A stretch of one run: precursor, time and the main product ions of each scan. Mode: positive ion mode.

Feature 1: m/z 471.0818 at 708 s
172.115:100 173.117:10 223.028:4 260.076:4 268.031:7 286.034:7 288.027:6 300.051:5 340.218:3 394.259:6 395.142:3 468.387:5 469.098:8 469.330:7 469.378:14

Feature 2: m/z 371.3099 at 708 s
144.979:8 147.068:6 158.099:9 167.047:6 168.088:7 169.014:7 173.082:5 174.983:7 176.017:6 189.063:5 215.126:5 221.061:6 255.228:8 324.327:100 324.388:16 325.328:23 326.337:7 332.145:7 356.223:7 369.297:34 369.390:6 369.429:21

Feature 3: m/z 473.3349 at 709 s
172.116:100 173.120:10 174.113:4 471.367:5

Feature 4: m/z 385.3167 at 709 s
154.992:23 156.082:39 157.992:27 159.996:44 170.012:19 172.113:51 174.002:19 181.028:20 184.103:19 201.938:33 207.071:23 208.180:22 211.938:19 214.159:100 215.023:20 215.954:31 255.246:20 270.009:20 287.152:20 295.134:20 318.255:21 383.315:27

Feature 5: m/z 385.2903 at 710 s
145.989:4 154.998:4 157.002:4 163.970:3 170.107:5 172.118:5 175.020:4 182.114:4 184.112:5 193.897:4 199.130:4 201.939:4 214.160:10 218.101:4 228.044:4 229.106:3 257.971:5 292.291:3 294.317:4 324.328:10 358.345:3 385.290:100

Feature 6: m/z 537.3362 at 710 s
155.068:2 157.104:3 172.120:2 172.869:2 187.891:2 188.912:2 199.097:2 200.868:4 215.789:2 256.263:5 269.141:2 270.996:3 282.272:3 311.292:3 311.323:2 318.792:3 319.796:3 363.790:6 381.803:4 408.794:6 453.767:3 537.340:100

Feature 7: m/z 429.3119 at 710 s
154.976:1 157.995:1 158.959:1 158.976:1 163.990:2 167.111:1 168.107:1 172.005:2 176.989:2 189.013:4 232.081:1 236.942:1 256.260:2 271.016:1 302.140:1 309.271:2 311.297:12 312.316:3 315.132:3 361.241:2 427.343:3 429.316:100

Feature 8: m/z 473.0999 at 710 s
172.118:44 173.117:5 174.110:4 286.030:3 286.051:3 471.103:100 471.214:5 471.342:4 471.375:5 473.103:77

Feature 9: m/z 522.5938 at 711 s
147.017:3 151.003:3 156.992:3 171.999:3 185.080:3 203.183:3 215.131:6 244.135:3 267.176:3 277.242:2 278.106:3 282.069:3 293.862:3 312.146:3 322.139:2 342.960:3 357.134:3 376.794:3 407.274:3 410.267:3 520.339:3 522.599:100

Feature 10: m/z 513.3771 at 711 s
172.117:15 178.113:5 228.232:6 246.104:6 256.264:20 256.283:17 257.268:7 283.259:35 283.311:5 288.148:6 294.043:9 318.228:7 318.816:9 321.701:7 359.202:7 375.250:6 408.830:9 423.188:5 471.093:8 511.395:65 511.462:21 513.375:100

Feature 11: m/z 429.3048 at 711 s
157.115:8 167.036:8 167.110:10 180.992:8 185.118:8 187.034:14 189.014:22 192.009:9 194.995:9 198.043:10 204.042:8 226.048:9 226.949:10 260.040:11 301.128:8 311.293:100 312.293:18 315.120:14 427.256:19 427.306:8 427.347:23 427.380:14

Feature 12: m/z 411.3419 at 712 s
152.146:9 152.977:9 154.987:8 158.967:9 159.037:9 172.111:9 174.914:9 179.967:10 184.895:14 189.024:10 198.049:11 204.085:24 224.062:9 239.034:11 244.068:10 272.187:10 274.131:10 298.161:12 396.427:9 409.265:11 409.293:16 411.341:100

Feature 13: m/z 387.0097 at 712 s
144.993:4 145.017:4 152.968:3 157.996:4 172.115:10 173.025:4 184.085:3 201.944:14 202.032:3 203.938:8 211.934:4 214.160:12 214.959:3 231.112:4 236.902:4 265.003:3 269.242:4 294.311:5 297.277:4 310.326:4 324.326:4 385.296:100

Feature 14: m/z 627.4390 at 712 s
162.017:4 162.988:4 189.091:9 227.011:4 269.000:4 270.242:4 297.099:5 321.245:4 334.924:4 335.243:6 342.022:7 343.222:6 344.233:5 376.345:5 457.213:4 465.363:5 598.416:6 598.886:5 624.422:6 625.396:100 625.473:16 625.634:4

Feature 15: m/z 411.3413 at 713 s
145.100:13 170.193:12 174.013:12 189.005:14 196.155:14 196.992:11 200.059:12 204.084:13 217.115:11 226.970:13 244.063:12 260.010:16 269.138:11 298.285:12 301.149:24 321.314:12 341.201:12 341.266:11 357.208:18 366.430:15 378.406:11 411.344:100

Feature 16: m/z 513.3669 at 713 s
153.122:9 163.085:9 172.115:17 172.878:9 180.895:8 211.078:8 233.810:8 254.925:8 256.263:38 257.278:12 259.117:10 276.039:9 283.263:65 283.311:9 284.274:13 297.077:10 318.796:16 346.942:9 379.812:10 425.221:8 471.109:11 511.392:100

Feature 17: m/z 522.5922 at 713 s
158.966:1 170.027:1 207.003:1 219.046:1 223.105:1 255.105:1 256.033:1 265.098:1 270.321:2 293.207:1 297.174:1 299.352:1 311.160:1 315.972:1 320.275:1 357.183:1 367.123:1 375.786:1 457.287:1 501.542:1 520.614:1 522.594:100

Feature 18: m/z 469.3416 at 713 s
172.115:100 173.117:16 176.965:4 197.987:3 205.004:3 208.079:5 209.077:3 215.100:3 231.065:4 247.093:3 286.036:6 463.086:3 467.376:25 467.535:3 469.346:38

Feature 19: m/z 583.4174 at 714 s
145.124:3 164.122:4 171.065:4 200.084:4 247.239:4 291.229:4 299.101:4 311.135:4 327.304:3 350.054:3 396.942:3 517.374:4 553.822:4 580.458:4 581.166:3 581.364:100 581.443:21 583.422:80

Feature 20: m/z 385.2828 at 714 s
157.993:26 158.015:30 161.103:28 162.973:29 172.120:40 173.115:24 173.999:30 182.014:27 186.021:27 198.065:29 201.949:31 211.944:59 214.157:35 215.964:42 243.189:24 297.714:26 318.240:46 324.319:100 329.237:28 351.096:23 383.312:59 383.363:28

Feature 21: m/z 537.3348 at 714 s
170.082:1 171.017:1 172.118:13 256.262:3 282.277:1 284.301:2 288.028:2 291.802:1 303.153:1 318.791:5 333.111:2 336.817:2 363.787:3 367.113:2 381.815:3 408.793:4 426.791:2 471.111:4 473.103:3 475.110:2 535.346:1 537.338:100

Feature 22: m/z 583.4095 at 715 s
155.072:3 200.110:4 203.994:3 287.162:3 300.208:4 332.130:3 369.229:3 398.809:3 466.109:4 581.365:100

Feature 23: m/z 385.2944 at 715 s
160.002:3 167.998:3 170.096:4 172.117:6 172.142:4 180.014:3 182.096:3 183.998:3 198.024:3 201.942:5 211.031:3 218.200:4 269.116:4 294.303:3 295.344:4 305.078:4 308.300:3 324.332:7 326.194:3 383.032:3 383.355:4 385.291:100

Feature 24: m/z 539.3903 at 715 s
172.115:20 173.124:4 256.265:8 311.295:7 473.103:5 473.125:6 474.102:4 537.341:100 539.397:67

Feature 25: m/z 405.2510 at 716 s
153.066:32 155.065:33 159.075:25 166.032:33 166.083:25 168.148:20 175.025:21 176.089:24 178.076:41 180.083:27 195.102:45 196.114:100 229.041:22 236.127:26 241.046:23 255.149:22 284.277:21 285.263:23 293.136:56 293.163:38 334.161:21 403.223:25

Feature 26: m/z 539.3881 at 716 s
172.112:9 256.259:8 282.279:6 283.266:4 284.291:4 311.290:7 473.103:5 537.341:100 539.393:86

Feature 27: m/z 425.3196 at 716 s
158.022:22 167.122:24 170.019:22 171.027:26 172.011:37 174.135:21 174.999:28 185.034:22 200.015:26 205.090:22 213.079:25 224.043:34 258.032:26 301.142:47 309.153:23 311.201:36 321.233:28 363.221:22 423.340:96 423.375:57 423.473:30 425.323:100

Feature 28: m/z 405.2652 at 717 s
149.029:2 151.007:3 165.074:6 167.090:6 171.064:3 178.083:4 179.083:3 180.075:5 196.111:9 197.115:3 204.086:3 284.260:5 293.136:6 294.127:3 294.144:3 313.336:2 343.353:2 388.094:2 390.243:3 403.262:2 403.421:3 405.260:100

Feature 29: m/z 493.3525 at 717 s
146.004:34 146.884:30 155.075:40 169.207:34 187.021:33 208.925:29 218.041:35 218.867:31 229.832:42 233.219:36 270.312:30 270.978:36 296.820:30 316.802:37 318.794:39 325.173:70 333.823:32 363.792:42 408.790:37 423.349:35 491.303:100 491.338:39

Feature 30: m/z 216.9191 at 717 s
153.938:53 198.151:32 215.089:51 215.128:100

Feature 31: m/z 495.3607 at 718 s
493.314:100 495.362:66

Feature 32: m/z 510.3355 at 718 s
168.937:6 172.119:10 177.115:9 184.891:7 188.098:6 226.955:6 229.819:5 256.090:6 256.260:13 283.275:16 310.012:5 327.204:8 336.264:5 344.766:6 351.232:6 375.064:6 471.110:8 471.796:7 491.377:7 508.332:25 508.600:6 510.341:100

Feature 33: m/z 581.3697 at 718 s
163.987:1 174.987:1 176.124:1 184.887:2 202.943:2 209.126:1 212.105:1 243.134:1 251.172:1 253.157:1 277.249:1 285.201:2 295.213:1 308.228:1 334.821:2 371.197:1 412.060:1 420.120:1 458.967:1 473.337:1 579.388:1 581.369:100

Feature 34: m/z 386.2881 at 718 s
150.976:14 170.017:21 172.116:100 184.133:15 184.889:15 201.948:75 203.941:25 204.064:15 208.079:16 211.939:37 214.153:14 215.956:20 220.207:16 281.129:14 289.180:16 294.311:22 318.236:34

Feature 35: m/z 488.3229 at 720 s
147.005:8 157.089:7 158.967:8 172.129:7 175.069:9 177.108:10 221.133:7 245.152:8 249.985:13 266.061:8 277.216:11 315.002:9 329.902:9 359.200:33 359.237:11 434.307:7 462.994:8 464.956:7 471.337:10 486.254:8 486.370:13 488.330:100

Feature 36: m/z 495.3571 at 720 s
493.313:100

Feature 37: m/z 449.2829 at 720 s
145.017:40 154.060:43 156.078:100 160.123:45 186.087:90 196.084:92 199.089:74 209.020:59 212.973:54 214.135:50 215.089:43 237.114:64 241.035:48 244.096:61 275.168:41 312.332:45 337.157:57 391.133:49 403.291:43 447.281:60 447.319:43 447.351:50

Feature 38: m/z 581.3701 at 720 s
145.958:2 153.120:1 172.988:2 179.102:2 180.111:3 196.070:3 206.943:2 223.044:2 244.053:2 254.990:2 260.060:1 267.158:1 303.136:2 303.166:1 380.072:1 427.219:2 463.107:2 517.838:2 519.837:2 521.370:2 579.355:2 581.367:100

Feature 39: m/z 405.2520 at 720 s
154.073:21 158.961:19 171.066:21 178.074:50 179.083:31 180.082:59 181.088:20 194.122:23 196.114:100 200.010:20 200.866:24 211.196:24 247.088:20 251.050:23 283.097:21 293.133:28 294.128:23 296.120:22 305.889:20 338.254:26 347.157:22 401.278:20

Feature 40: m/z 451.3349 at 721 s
449.288:100

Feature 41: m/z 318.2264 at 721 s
146.966:7 148.028:8 168.080:7 169.207:8 170.002:8 194.112:8 213.072:10 215.149:8 235.942:12 237.161:8 256.228:7 278.244:7 314.730:8 316.222:100 316.370:9

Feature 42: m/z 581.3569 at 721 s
155.068:67 162.886:64 176.122:67 182.078:84 184.888:61 188.096:90 206.972:78 207.144:62 237.921:83 241.121:100 259.086:64 286.208:65 296.799:86 311.310:61 318.234:65 338.217:64 436.391:68 453.219:67 513.368:68 538.031:83 564.378:67 579.392:88

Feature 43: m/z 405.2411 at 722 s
153.064:22 159.027:23 171.072:42 174.991:21 180.079:82 181.089:28 189.021:23 194.103:21 196.114:74 196.181:21 197.150:41 206.031:23 213.944:25 217.917:25 266.137:21 283.261:23 284.266:52 293.141:100 320.273:27 336.298:22 364.277:25 403.234:30

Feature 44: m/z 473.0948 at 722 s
172.116:39 173.117:5 286.036:6 471.106:100 471.353:4

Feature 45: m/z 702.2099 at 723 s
149.044:32 191.008:30 207.031:28 210.013:14 223.061:54 225.047:100 226.047:15 248.989:15 266.989:18 268.979:15 281.052:48 283.043:16 285.010:28 286.005:16 299.059:34 300.075:14 341.014:36 355.072:79 356.070:49 357.077:21 359.030:24 371.107:14

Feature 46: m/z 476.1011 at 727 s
172.116:100 173.117:61 174.111:19 175.118:9 270.021:4 288.034:3 289.041:3 473.348:14 474.103:8 474.135:6 474.347:36

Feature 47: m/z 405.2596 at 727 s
149.153:2 153.065:2 169.081:2 178.084:4 180.079:3 180.106:2 181.089:2 182.036:2 187.151:2 189.027:2 193.152:2 194.099:2 196.112:5 197.121:3 200.100:2 242.146:1 261.195:2 284.267:3 293.133:7 295.153:2 334.224:1 405.258:100

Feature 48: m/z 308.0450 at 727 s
147.024:7 161.094:21 165.039:9 172.114:9 174.016:7 180.057:8 181.058:9 182.041:13 197.983:10 202.060:9 204.088:100 205.088:7 208.064:11 209.074:9 218.006:11 219.182:8 222.092:16 236.014:18 236.140:7 258.208:8 287.023:7 294.047:14

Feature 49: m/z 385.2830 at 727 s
149.944:72 155.024:62 155.994:65 156.961:100 157.023:79 161.988:73 169.992:89 172.121:63 173.031:66 182.123:87 185.118:66 186.019:72 188.018:77 201.939:73 215.966:66 235.147:72 257.135:62 284.125:73 294.306:66 318.244:89 324.385:75 339.327:65

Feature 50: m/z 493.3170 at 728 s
172.063:1 184.002:1 200.099:1 209.115:1 211.044:1 217.110:1 221.150:2 224.138:2 232.104:1 270.247:12 271.252:1 289.794:1 299.117:1 318.806:1 319.796:1 335.260:1 353.243:1 381.194:2 383.791:1 408.804:1 491.335:2 493.312:100

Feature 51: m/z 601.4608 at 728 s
184.890:4 217.089:2 226.947:2 261.111:2 291.031:2 294.243:3 304.231:3 318.278:3 321.150:3 371.092:3 391.110:2 433.234:3 442.255:2 471.957:2 550.806:3 564.371:2 567.276:2 595.184:3 598.891:2 599.442:9 599.532:5 601.462:100

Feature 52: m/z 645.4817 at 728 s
154.060:49 172.109:54 174.110:85 190.042:54 190.074:54 192.998:46 213.102:61 224.975:52 233.980:66 257.285:72 311.297:87 320.299:70 354.187:54 460.310:62 474.247:51 507.466:84 581.366:46 583.536:54 599.284:49 619.462:67 620.344:100 643.503:95

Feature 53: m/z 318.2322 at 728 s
178.120:10 218.206:10 220.119:16 230.263:10 232.973:14 234.959:12 259.113:11 259.906:13 266.023:12 277.104:13 310.377:12 316.183:10 316.221:100 316.259:37

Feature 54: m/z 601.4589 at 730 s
192.984:1 234.047:1 314.014:1 319.230:1 320.222:1 338.143:1 352.269:1 359.064:1 360.255:1 363.889:2 364.139:1 378.978:2 397.023:1 466.952:1 471.111:1 537.461:1 550.171:2 583.405:2 599.442:7 599.616:2 599.714:1 601.460:100

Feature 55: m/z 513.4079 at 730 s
149.095:1 172.111:5 184.029:1 194.015:1 196.977:2 208.078:2 225.074:2 251.183:1 256.264:3 272.170:1 274.278:2 278.135:2 311.291:2 349.138:1 374.323:2 385.119:2 426.790:1 495.240:2 511.395:11 511.454:5 511.513:1 513.409:100

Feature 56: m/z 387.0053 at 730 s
145.023:4 146.990:4 158.024:4 158.092:4 166.950:4 172.123:18 173.122:4 185.991:4 196.952:4 198.122:7 203.935:4 215.955:3 231.105:4 246.903:5 250.169:5 260.127:5 270.035:4 285.016:4 294.314:4 325.321:4 346.212:4 385.291:100

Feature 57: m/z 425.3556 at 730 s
147.003:4 150.983:4 161.138:4 162.007:3 167.108:7 174.008:6 176.993:4 184.881:5 189.014:5 198.960:3 199.073:4 207.094:4 301.145:8 310.273:4 315.126:9 323.318:5 360.237:3 367.186:3 383.194:4 423.193:8 423.341:14 425.360:100

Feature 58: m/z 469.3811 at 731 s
172.116:40 173.118:3 286.032:2 467.375:4 469.387:100

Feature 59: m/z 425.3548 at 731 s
145.977:1 149.130:1 156.007:1 167.116:2 171.987:2 174.008:2 207.044:1 214.153:1 255.112:1 277.214:1 301.139:2 315.145:2 316.169:1 323.142:1 325.303:1 339.338:1 355.175:1 357.164:1 423.201:3 423.248:1 423.375:5 425.359:100

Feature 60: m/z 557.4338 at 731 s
155.081:1 158.965:1 184.975:1 187.175:1 206.128:1 256.099:1 261.119:1 264.190:1 266.135:1 283.256:1 283.278:1 315.063:1 356.065:1 360.118:1 364.260:1 417.262:1 444.986:1 492.081:1 502.387:1 555.426:5 555.549:1 557.442:100

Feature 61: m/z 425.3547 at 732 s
170.999:1 189.028:1 200.031:1 281.159:1 301.145:1 315.114:1 315.151:1 316.134:1 365.187:1 423.195:1 423.231:1 423.352:3 425.360:100

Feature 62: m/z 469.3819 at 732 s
172.116:37 173.120:3 286.038:2 467.366:3 469.385:100

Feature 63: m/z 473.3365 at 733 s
172.115:100 173.119:16 174.111:6 471.121:5 471.365:4 471.431:4

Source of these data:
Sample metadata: run type: blank
Title: 20200311 Pseudomonas psychrophila sp JB418 MS2
MassIVE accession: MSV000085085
